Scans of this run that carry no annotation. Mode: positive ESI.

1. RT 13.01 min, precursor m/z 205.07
149.025 100
57.071 20
121.030 12
85.030 7
198.079 6
113.877 5
105.853 5
72.883 5
65.040 4
52.905 3

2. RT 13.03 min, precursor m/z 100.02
55.056 100
83.087 91
69.035 42
81.072 33
58.067 12
83.051 12
59.051 9
53.040 7

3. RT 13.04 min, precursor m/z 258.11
104.109 100
76.041 51
57.071 27
75.028 23
81.072 23
258.114 22
86.098 22
125.001 20
95.087 13
69.071 10
91.056 9
67.056 9
89.976 8
105.071 8

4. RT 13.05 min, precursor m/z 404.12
149.047 100
151.026 49
150.046 34
74.098 32
361.244 29
360.240 21
151.044 19
152.026 18
97.030 16
169.037 11
167.058 11
153.024 7
372.102 6
362.243 5

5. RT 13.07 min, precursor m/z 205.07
149.025 100
57.071 22
87.046 10
121.031 8
72.881 6
85.030 6
113.874 6
89.973 4

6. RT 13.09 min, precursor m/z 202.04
175.035 100
131.062 7
89.977 6
113.877 6
55.056 5
125.098 5
81.071 5
79.056 5

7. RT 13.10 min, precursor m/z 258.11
104.109 100
76.041 37
125.002 19
57.071 12
258.114 11
95.087 11
81.071 10
86.098 10
109.103 8
91.056 8
184.076 8
67.056 7
226.183 7
190.033 6

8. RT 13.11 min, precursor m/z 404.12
149.047 100
151.026 47
361.243 37
360.241 32
150.047 28
74.098 24
167.058 9
151.043 9
97.030 8
152.026 7
113.875 6
372.099 5
169.036 5
285.878 5

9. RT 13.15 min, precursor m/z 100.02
83.087 100
55.056 82
83.051 37
69.035 30
58.067 18
81.072 17
89.971 10
71.051 7
59.051 7
72.876 7
53.040 5

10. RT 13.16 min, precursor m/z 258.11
104.109 100
76.041 47
95.087 25
75.027 21
125.002 13
109.103 10
86.098 10
60.082 9
81.072 8
258.114 7
113.874 7
91.056 7
57.071 7
67.056 7

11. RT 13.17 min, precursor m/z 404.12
149.047 100
151.026 45
361.243 43
150.047 33
360.240 32
74.098 27
151.045 16
167.058 14
362.243 14
152.025 7
372.101 6
97.030 6
169.037 5
216.210 4

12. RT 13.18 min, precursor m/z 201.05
175.035 100
108.046 29
67.056 18
57.071 18
91.056 18
188.213 15
113.879 14
95.931 14
69.071 13
55.056 12

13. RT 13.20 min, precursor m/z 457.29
74.098 100
286.183 37
89.062 10
252.884 8
439.883 8
202.089 7
254.803 7
434.930 7
67.056 7
72.878 7
100.114 6
59.051 6
142.941 6
103.123 5

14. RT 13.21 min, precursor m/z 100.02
55.056 100
83.087 91
69.035 32
83.051 26
81.071 26
58.067 23
71.051 7
59.051 6
79.056 6
53.040 6

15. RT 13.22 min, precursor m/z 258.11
104.109 100
76.041 38
75.028 21
86.098 20
125.002 20
81.072 12
57.071 12
67.056 11
95.087 11
55.056 8
184.076 7
258.113 7
79.056 6
93.071 5

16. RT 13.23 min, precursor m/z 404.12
149.047 100
151.026 60
74.098 43
150.046 38
361.242 35
360.243 25
151.044 20
167.058 19
372.104 19
97.030 19
169.037 15
152.027 11
362.243 9
109.067 6

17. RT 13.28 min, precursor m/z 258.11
104.109 100
76.041 23
57.071 10
81.072 9
95.087 9
125.002 9
86.098 8
93.072 8
75.028 8
79.056 8
72.881 7
67.056 7
248.260 6
71.087 6

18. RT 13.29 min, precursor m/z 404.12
149.047 100
151.026 46
74.098 33
361.244 15
151.044 14
360.242 14
372.100 9
329.079 9
150.048 9
152.028 9
97.030 9
72.883 7
200.781 7
67.056 6

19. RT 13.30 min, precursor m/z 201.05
175.035 100
89.975 29
69.089 20
99.894 19
58.962 16

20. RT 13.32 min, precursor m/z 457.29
74.098 100
286.184 35
455.485 11
100.114 8
274.210 7
81.071 7
142.948 7
89.061 7
50.953 5

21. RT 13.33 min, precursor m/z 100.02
55.056 100
83.087 98
81.072 40
69.035 31
83.051 23
58.067 21
71.051 11
59.051 10
53.040 7
89.975 7
58.030 5

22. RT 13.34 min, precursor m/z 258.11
104.109 100
76.041 29
258.114 29
125.002 24
67.056 12
75.028 12
95.087 10
57.071 10
86.098 10
74.098 9
81.071 8
93.072 8
55.056 7
113.877 7

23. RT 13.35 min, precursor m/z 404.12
149.047 100
151.026 51
74.098 36
360.242 30
361.244 30
150.046 29
151.043 17
152.026 17
362.241 14
167.058 12
372.102 11
169.036 6
97.030 4
113.877 3

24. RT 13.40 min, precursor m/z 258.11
104.109 100
76.041 45
86.098 14
95.087 13
125.002 13
81.072 11
67.056 11
258.114 10
57.071 9
75.027 7
107.088 7
81.028 6
55.056 6
91.056 6

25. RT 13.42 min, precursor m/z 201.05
175.034 100
108.046 15
88.077 13
113.878 11
67.056 10
95.087 9
109.104 9
149.132 9
143.952 9
140.054 8
98.964 8
57.071 8

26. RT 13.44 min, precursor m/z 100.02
55.056 100
83.087 96
83.051 40
69.035 34
81.071 18
58.067 18
89.977 9
59.051 8
53.040 8

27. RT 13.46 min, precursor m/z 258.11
104.109 100
76.041 32
86.098 21
125.002 19
95.087 11
258.113 9
91.056 8
81.071 8
57.071 8
109.103 7
67.056 7
55.056 6
238.887 6
113.876 5

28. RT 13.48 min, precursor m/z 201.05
175.035 100
88.077 25
89.977 16
81.072 15
143.026 14
102.126 13
81.094 12
81.962 12
74.905 12
148.914 11

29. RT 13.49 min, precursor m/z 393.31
135.082 100
209.120 88
149.025 33
69.071 26
74.098 23
150.029 19
81.071 17
95.087 10
107.051 10
57.071 9
109.103 8
67.056 7
107.088 7
55.056 6

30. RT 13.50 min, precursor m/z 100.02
83.087 100
55.056 76
69.035 33
83.051 30
58.067 28
81.072 25
59.051 11
72.878 8

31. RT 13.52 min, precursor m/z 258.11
104.109 100
76.041 25
95.087 21
125.002 20
67.056 12
81.072 11
86.098 10
75.028 10
258.113 9
69.071 8
57.071 8
72.881 7
109.103 6
55.056 6

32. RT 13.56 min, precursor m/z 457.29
74.098 100
286.184 36
202.088 11
402.967 10
455.511 10
72.882 9
59.051 8
121.102 7
181.910 7
67.056 6
93.124 6
95.087 6
69.902 5

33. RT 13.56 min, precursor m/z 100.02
55.056 100
83.087 86
81.071 36
58.067 33
69.035 27
83.051 25
79.056 12
59.051 10
71.051 9
89.976 7
53.040 7

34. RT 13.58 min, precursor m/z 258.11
104.109 100
76.041 44
125.002 24
81.072 13
57.071 12
67.056 12
95.087 11
86.098 8
109.103 8
113.872 7
81.067 6
100.085 6
89.972 6
74.099 5

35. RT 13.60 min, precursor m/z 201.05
175.035 100
108.046 24
81.071 21
113.874 21
67.056 20
95.087 20
72.879 17
131.063 17
54.897 12

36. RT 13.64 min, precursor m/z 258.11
104.109 100
58.067 94
76.041 29
86.098 26
75.028 14
67.056 13
95.087 13
125.002 12
57.071 9
81.072 9
258.112 9
69.071 8
107.087 7
89.976 7

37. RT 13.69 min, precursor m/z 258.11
58.067 100
104.109 93
76.041 40
95.087 26
67.056 22
57.071 21
125.002 18
81.071 18
75.028 16
86.098 16
240.199 16
79.056 9
109.103 8
258.114 7

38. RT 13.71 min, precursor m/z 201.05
175.035 100
108.046 31
88.077 14
95.087 11
119.088 10
67.056 9
146.947 9
69.071 8
109.102 7
97.908 7
75.108 6

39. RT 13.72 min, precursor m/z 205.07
149.025 100
57.072 23
121.030 12
85.030 8
81.035 4
65.040 4
93.035 3
72.878 3
93.072 2
186.995 2

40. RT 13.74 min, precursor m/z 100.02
83.087 100
55.056 99
81.071 35
58.067 33
69.035 32
83.051 30
71.050 9
59.050 9

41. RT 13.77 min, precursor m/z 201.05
175.035 100
88.077 30
108.047 25
67.056 20
113.876 15
179.085 15
57.071 15
89.974 15
114.106 15
102.093 14
143.130 13
69.071 12

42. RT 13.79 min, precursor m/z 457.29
74.098 100
286.184 27
95.088 12
107.087 9
404.948 8
59.051 8
113.874 7
67.056 7
93.071 6
162.057 6
81.009 5
64.942 5

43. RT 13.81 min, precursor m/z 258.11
104.109 100
76.041 50
58.067 34
125.002 29
81.071 26
67.056 17
95.087 16
86.098 15
258.112 12
57.072 9
91.056 9
75.028 8
69.072 7
105.072 7

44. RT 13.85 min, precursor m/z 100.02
55.056 100
83.087 98
69.035 49
58.067 37
83.051 28
81.072 15
71.051 9
79.056 8
59.051 7
89.979 7
62.064 6
58.069 6
57.960 5
62.067 5

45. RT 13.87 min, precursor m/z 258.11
104.109 100
76.041 38
125.002 23
258.112 13
81.072 12
67.056 12
57.071 12
58.067 11
75.028 11
86.098 10
95.087 8
60.082 7
83.087 7
89.977 7

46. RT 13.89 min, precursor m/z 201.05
175.035 100
57.071 28
108.047 22
88.078 19
81.072 18
113.876 16
109.103 13
89.978 13
57.035 11
65.922 11
72.912 11
67.056 10
54.062 9
72.879 9

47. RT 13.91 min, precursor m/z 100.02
83.087 100
55.056 99
58.067 34
69.035 33
83.051 32
81.072 23
59.051 9
79.056 6
72.880 6
89.974 6
78.871 5
57.035 5
88.092 5
71.051 5

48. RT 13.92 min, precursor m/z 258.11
104.109 100
76.041 40
125.002 11
86.098 11
95.087 11
81.071 10
57.071 8
67.056 7
105.072 7
56.966 6
79.056 6
109.103 5
60.082 5
226.183 5

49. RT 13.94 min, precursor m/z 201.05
57.071 100
175.035 47
108.046 38
113.876 23
109.103 23
72.879 23
81.072 22
67.056 21
89.975 20
88.077 18
68.100 18
74.036 17
56.028 17
51.923 16

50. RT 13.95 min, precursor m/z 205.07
149.025 100
57.071 19
85.030 13
121.030 11
150.028 7
65.040 5
146.061 3
79.056 3
57.074 2

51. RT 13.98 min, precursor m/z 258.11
104.109 100
76.041 39
57.071 23
81.071 23
95.087 22
125.002 19
86.098 16
91.056 11
58.067 9
83.087 8
109.103 8
258.113 8
113.874 7
75.027 7

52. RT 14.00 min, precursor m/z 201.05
175.035 100
108.046 45
88.078 33
57.071 26
81.071 22
183.096 19
76.998 19

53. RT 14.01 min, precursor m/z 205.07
149.025 100
57.071 23
121.030 12
89.976 10
85.030 5
93.943 5
64.980 5
72.936 5

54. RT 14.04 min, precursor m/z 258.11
104.109 100
76.041 40
95.087 27
125.002 21
67.056 17
81.072 17
69.071 17
91.056 16
86.098 15
93.072 14
225.046 8
55.056 8
75.028 8
258.113 8

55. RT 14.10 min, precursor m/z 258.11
104.109 100
76.041 41
95.087 28
81.072 25
57.071 21
86.098 12
125.002 12
75.028 11
55.056 10
67.056 9
223.067 9
60.082 8
79.056 8
91.056 7

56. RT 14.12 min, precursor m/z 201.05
175.035 100
89.974 17
108.046 14
113.873 14
81.072 13
183.182 12
57.071 12
166.884 12
67.056 11
100.127 11
88.932 10
74.047 9

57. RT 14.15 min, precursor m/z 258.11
104.109 100
76.041 28
81.071 27
57.071 25
67.056 23
95.087 22
86.098 13
75.028 10
225.048 8
89.974 8
125.002 8
60.082 7
55.056 7
91.055 7

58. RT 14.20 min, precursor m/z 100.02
83.087 100
55.056 88
69.035 37
58.067 34
81.072 31
83.051 13
71.050 8
72.882 8
59.051 8
53.040 7
89.979 7
79.056 6

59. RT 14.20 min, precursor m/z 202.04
175.035 100
108.046 23
67.056 7
89.976 7
55.056 6
143.063 6
131.061 5
105.072 5
157.052 5
71.990 4
68.946 3
52.909 3

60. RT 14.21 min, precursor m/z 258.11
104.109 100
76.041 37
95.088 31
57.071 26
81.072 26
125.001 21
69.072 12
67.056 12
91.056 9
86.098 9
258.113 9
58.067 8
75.027 7
107.087 7

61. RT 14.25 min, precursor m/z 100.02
83.087 100
55.056 86
81.072 34
58.067 31
83.051 25
59.051 15
69.035 14
71.051 8
89.975 7
79.056 6

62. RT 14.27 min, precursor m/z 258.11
104.109 100
76.041 31
125.002 25
81.071 22
258.112 15
57.071 12
67.056 11
86.098 11
91.056 10
109.103 10
95.087 9
69.072 8
71.087 7
72.879 7

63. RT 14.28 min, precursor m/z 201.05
175.035 100
88.077 62
108.046 23
109.102 20
67.056 20
72.881 17
95.087 15
57.071 13
55.055 12
56.047 12
81.071 12
90.963 10
51.006 9

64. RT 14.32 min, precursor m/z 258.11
104.109 100
76.041 35
95.087 26
86.098 25
67.056 20
57.071 13
81.072 12
109.103 12
91.056 12
125.002 10
60.082 10
55.056 9
69.072 8
79.056 7

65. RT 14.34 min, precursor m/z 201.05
175.035 100
108.046 84
67.056 29
98.986 25
88.077 24
69.071 21
57.071 19
81.072 18
72.046 18
82.928 14
53.030 13

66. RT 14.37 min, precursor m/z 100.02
83.087 100
55.056 77
58.067 40
83.051 16
69.035 16
81.072 13
72.882 10
53.040 8
71.051 6
59.050 6
57.888 5

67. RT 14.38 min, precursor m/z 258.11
104.109 100
76.041 30
95.087 27
67.056 23
258.114 14
55.056 13
93.072 11
81.072 11
75.028 9
57.071 9
86.098 9
91.056 8
58.067 7
105.072 7

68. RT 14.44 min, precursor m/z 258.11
104.109 100
76.041 45
95.087 26
57.071 21
81.072 12
258.112 12
125.002 11
55.056 10
86.098 9
67.056 9
79.056 8
69.072 7
75.028 7
83.087 7

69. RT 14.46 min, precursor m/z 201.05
175.034 100
108.046 33
118.065 14
95.088 14
57.072 14
188.989 13

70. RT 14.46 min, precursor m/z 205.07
149.025 100
121.030 11
113.880 10
72.882 9
116.062 8
75.955 8
81.035 7

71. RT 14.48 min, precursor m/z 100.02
55.056 100
83.087 95
58.067 43
69.035 33
81.072 25
83.051 17
71.051 11
59.051 10
79.056 10
53.040 8
70.038 3
58.030 3

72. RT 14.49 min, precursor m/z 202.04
175.035 100
108.046 18
182.814 9
179.796 9
95.087 8

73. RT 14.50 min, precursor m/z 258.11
104.109 100
76.041 57
57.071 35
95.087 32
81.072 25
125.002 14
75.028 14
67.056 13
86.098 11
69.071 9
55.056 9
113.877 8
131.088 8
89.976 8

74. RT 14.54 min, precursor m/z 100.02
83.087 100
55.056 86
58.067 32
69.035 27
81.072 23
83.051 19
53.040 7
59.051 7
79.056 6
71.051 6
89.977 5
72.880 3

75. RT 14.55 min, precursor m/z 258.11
104.109 100
76.041 41
57.071 41
81.071 33
125.002 18
95.087 17
69.071 17
86.098 15
75.028 15
109.103 14
67.056 11
81.024 11
258.114 9
55.056 8

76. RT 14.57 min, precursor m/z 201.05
175.035 100
108.046 45
88.077 34
72.881 29

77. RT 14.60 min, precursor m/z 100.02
83.087 100
55.056 75
58.067 34
69.035 16
81.072 13
83.051 13
89.974 7
80.962 7
80.957 6
94.996 6
62.064 5

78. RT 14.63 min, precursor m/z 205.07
149.025 100
57.071 26
85.030 12
150.028 7
113.878 7
121.031 6
72.879 5

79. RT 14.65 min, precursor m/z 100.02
83.087 100
55.056 83
58.067 46
69.035 33
81.071 26
59.051 9
79.056 7
83.051 7
53.040 5

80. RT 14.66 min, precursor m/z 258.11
104.109 100
153.020 76
76.041 45
131.051 44
57.071 38
95.087 35
81.072 31
67.056 26
86.098 24
258.113 15
103.056 13
109.103 12
91.056 10
55.056 8

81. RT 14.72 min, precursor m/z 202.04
175.035 100
161.098 59
108.046 24
131.062 13
115.040 9
105.072 6
57.072 6
81.088 5
89.971 5
72.877 5
64.017 4
52.968 4
52.988 4

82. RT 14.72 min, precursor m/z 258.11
104.109 100
153.020 51
76.041 46
95.087 43
57.071 31
81.072 24
131.051 23
67.056 15
109.103 13
86.098 12
75.028 11
103.077 10
125.002 9
258.113 9

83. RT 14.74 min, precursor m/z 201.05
175.034 100
108.046 56
88.077 34
102.093 11
81.071 11
69.071 9
93.071 9
114.950 9
131.063 8
193.767 8
163.808 8
68.978 7
67.056 7

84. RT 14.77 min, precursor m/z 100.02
83.087 100
55.056 64
58.067 14
69.035 10
72.880 10
89.976 8
80.965 8
78.904 7
53.040 6

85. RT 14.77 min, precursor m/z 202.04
161.098 100
175.035 61
105.072 10
113.878 10
108.046 8
146.074 7
72.881 7
115.861 6
76.961 5

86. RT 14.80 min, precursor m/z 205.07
149.025 100
57.071 15
121.031 9
113.876 8
83.051 8
89.976 8
72.881 7
86.894 7
107.087 6
57.965 6

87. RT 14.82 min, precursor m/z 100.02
83.087 100
55.056 81
58.067 33
69.035 28
81.072 19
59.051 12
83.051 12
71.051 12
53.040 5
89.976 3
72.046 3
80.953 2

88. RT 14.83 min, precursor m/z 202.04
175.035 100
161.098 64
108.046 33
133.103 9
131.062 7
95.087 6
67.056 6
105.072 6
89.976 6
175.114 5
116.148 4
69.071 4
72.880 4

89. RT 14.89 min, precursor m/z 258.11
104.109 100
76.041 46
95.087 41
57.071 36
81.072 31
69.071 15
67.056 14
71.087 14
75.028 13
86.098 12
258.114 12
109.103 12
55.056 11
125.002 11

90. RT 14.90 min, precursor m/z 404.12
149.047 100
372.101 74
329.083 33
151.026 32
360.243 31
361.244 16
150.048 14
344.105 12
151.044 10
387.068 8
230.139 8
200.853 8
183.932 8
362.243 7

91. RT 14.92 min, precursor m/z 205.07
149.025 100
57.071 24
121.030 12
150.029 8
65.040 4
113.878 4
85.030 3
93.035 2

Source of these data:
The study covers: Bacteria, Fungi
Acquired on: Q Exactive Plus
Study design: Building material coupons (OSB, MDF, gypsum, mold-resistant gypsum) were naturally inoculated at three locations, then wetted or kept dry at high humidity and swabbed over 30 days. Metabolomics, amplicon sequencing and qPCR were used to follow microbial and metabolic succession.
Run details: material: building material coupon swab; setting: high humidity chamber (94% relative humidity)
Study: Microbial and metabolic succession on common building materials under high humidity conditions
